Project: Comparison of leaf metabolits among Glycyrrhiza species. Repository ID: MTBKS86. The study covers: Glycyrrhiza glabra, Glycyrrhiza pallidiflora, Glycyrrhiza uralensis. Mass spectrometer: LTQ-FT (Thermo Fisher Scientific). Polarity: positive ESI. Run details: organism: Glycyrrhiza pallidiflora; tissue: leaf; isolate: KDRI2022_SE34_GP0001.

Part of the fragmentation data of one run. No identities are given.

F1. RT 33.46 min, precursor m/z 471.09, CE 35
[185.08(93) | 309.01(100) | 310.15(1) | 321.14(1) | 443.11(10) | 453.22(3) | 461.37(1)]

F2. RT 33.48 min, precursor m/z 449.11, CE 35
[287.09(100) | 431.12(1)]

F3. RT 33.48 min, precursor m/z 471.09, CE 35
[185.12(86) | 207.03(1) | 291.05(2) | 309.05(100) | 443.17(6) | 453.23(2)]

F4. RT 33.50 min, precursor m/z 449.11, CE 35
[287.08(100) | 431.11(2)]

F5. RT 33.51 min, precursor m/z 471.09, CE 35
[185.12(94) | 291.21(3) | 309.03(100) | 389.43(2) | 390.30(1) | 427.29(2) | 443.23(7) | 453.12(3) | 455.33(1)]

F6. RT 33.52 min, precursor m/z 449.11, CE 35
[287.11(100) | 431.08(2)]

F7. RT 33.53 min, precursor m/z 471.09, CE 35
[185.13(100) | 291.16(4) | 308.42(8) | 309.13(92) | 427.43(2) | 443.22(7) | 452.28(1) | 453.27(6)]

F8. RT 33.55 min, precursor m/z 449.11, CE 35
[287.11(100) | 431.05(2)]

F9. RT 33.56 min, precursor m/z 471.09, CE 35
[185.05(86) | 291.30(8) | 293.32(1) | 309.10(100) | 310.12(1) | 389.63(1) | 427.21(2) | 443.23(7) | 452.52(2) | 453.25(5) | 461.79(1)]

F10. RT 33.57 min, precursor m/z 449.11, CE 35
[287.10(100) | 431.14(2)]

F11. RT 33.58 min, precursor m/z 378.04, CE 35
[309.98(100)]

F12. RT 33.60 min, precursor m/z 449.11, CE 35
[287.09(100) | 353.21(1) | 383.13(1) | 431.19(3)]

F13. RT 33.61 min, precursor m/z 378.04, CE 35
[309.96(100)]

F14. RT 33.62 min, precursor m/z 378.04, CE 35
[309.98(100)]

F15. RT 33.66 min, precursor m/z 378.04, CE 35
[309.95(100)]

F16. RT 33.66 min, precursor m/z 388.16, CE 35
[127.03(15) | 145.08(3) | 185.15(1) | 189.04(8) | 201.12(3) | 212.60(4) | 213.23(27) | 231.00(68) | 248.31(11) | 249.15(22) | 266.10(5) | 291.14(1) | 317.02(13) | 335.01(100) | 352.18(3) | 352.91(19)]

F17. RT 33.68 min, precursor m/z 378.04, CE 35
[309.96(100)]

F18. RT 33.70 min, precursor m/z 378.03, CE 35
[309.97(100)]

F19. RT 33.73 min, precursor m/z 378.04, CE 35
[309.96(100)]

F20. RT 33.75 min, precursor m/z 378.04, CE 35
[309.96(100)]

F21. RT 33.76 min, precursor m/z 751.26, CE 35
[399.22(14) | 441.33(3) | 483.32(2) | 495.36(1) | 557.22(6) | 575.24(100) | 576.30(2) | 617.27(12) | 653.27(1) | 671.30(3) | 689.21(1) | 705.41(2) | 715.26(2) | 733.28(18)]

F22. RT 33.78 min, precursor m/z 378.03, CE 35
[309.98(100)]

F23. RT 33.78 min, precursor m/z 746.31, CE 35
[387.35(1) | 405.31(1) | 443.20(1) | 498.24(2) | 499.03(1) | 516.46(1) | 517.20(5) | 535.16(11) | 553.50(3) | 560.44(1) | 561.07(1) | 566.49(2) | 570.00(1) | 577.05(1) | 583.22(4) | 584.03(3) | 585.20(2) | 592.06(1) | 595.19(1) | 617.35(1) | 658.27(1) | 663.63(1) | 664.94(3) | 672.39(4) | 692.69(1) | 693.35(2) | 701.33(10) | 702.32(8) | 710.61(10) | 711.23(100) | 714.32(2) | 715.21(1) | 723.39(2) | 726.86(1) | 727.62(5) | 728.30(7)]

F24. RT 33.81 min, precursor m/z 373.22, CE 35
[109.12(4) | 119.04(11) | 133.20(3) | 135.13(18) | 149.10(2) | 175.09(21) | 191.10(3) | 193.17(30) | 211.10(100) | 223.10(7) | 241.21(13) | 253.09(4) | 257.15(9) | 265.07(7) | 267.02(10) | 268.39(3) | 269.22(11) | 281.11(39) | 283.12(5) | 285.10(69) | 286.05(5) | 291.46(2) | 293.19(10) | 296.44(5) | 299.16(5) | 309.22(13) | 311.20(10) | 313.18(10) | 326.97(3) | 329.22(5) | 337.09(14) | 341.41(4) | 345.15(3) | 355.12(50) | 356.20(2) | 364.34(3)]

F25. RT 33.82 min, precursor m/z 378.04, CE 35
[309.97(100)]

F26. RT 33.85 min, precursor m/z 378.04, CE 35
[309.96(100)]

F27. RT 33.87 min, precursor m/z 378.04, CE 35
[309.94(100)]

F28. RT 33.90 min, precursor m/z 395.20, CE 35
[138.22(3) | 146.32(2) | 149.19(4) | 185.10(51) | 203.05(9) | 215.20(2) | 229.04(3) | 233.20(70) | 239.38(2) | 257.23(7) | 271.13(6) | 271.98(5) | 274.27(4) | 275.26(100) | 276.09(4) | 277.10(6) | 280.77(1) | 285.91(5) | 288.69(3) | 305.26(14) | 307.11(1) | 317.48(3) | 323.00(3) | 332.20(3) | 335.30(5) | 347.59(2) | 351.03(6) | 359.24(4) | 362.23(1) | 364.96(3) | 367.23(1) | 375.79(2) | 377.32(37) | 378.49(4) | 380.08(2) | 386.00(6)]

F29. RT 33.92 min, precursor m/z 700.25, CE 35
[231.06(1) | 273.15(4) | 285.15(3) | 297.20(46) | 315.11(21) | 321.23(2) | 339.19(43) | 363.13(17) | 381.13(53) | 399.16(7) | 405.20(4) | 417.27(2) | 423.08(6) | 441.16(4) | 447.21(2) | 449.14(5) | 458.93(1) | 467.03(29) | 483.72(2) | 485.03(100) | 489.12(2) | 502.94(40) | 507.12(3) | 509.12(3) | 520.76(50) | 525.16(2) | 527.15(2) | 550.95(4) | 569.02(4) | 587.04(6) | 593.00(2) | 611.11(6) | 628.97(6) | 647.18(2) | 664.98(3) | 682.52(3)]

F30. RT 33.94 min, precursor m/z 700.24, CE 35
[231.14(1) | 273.17(3) | 285.17(3) | 297.17(44) | 315.14(22) | 321.13(2) | 339.15(45) | 363.20(16) | 381.26(55) | 399.07(5) | 405.18(2) | 423.06(5) | 440.99(4) | 447.27(2) | 449.10(4) | 465.17(2) | 467.10(29) | 485.07(100) | 489.20(2) | 502.99(42) | 507.10(3) | 509.11(4) | 520.26(6) | 520.88(48) | 525.08(2) | 526.77(2) | 537.44(2) | 550.95(3) | 569.19(3) | 586.97(7) | 593.10(3) | 610.99(5) | 629.14(3) | 647.00(3) | 664.92(4) | 682.55(3)]
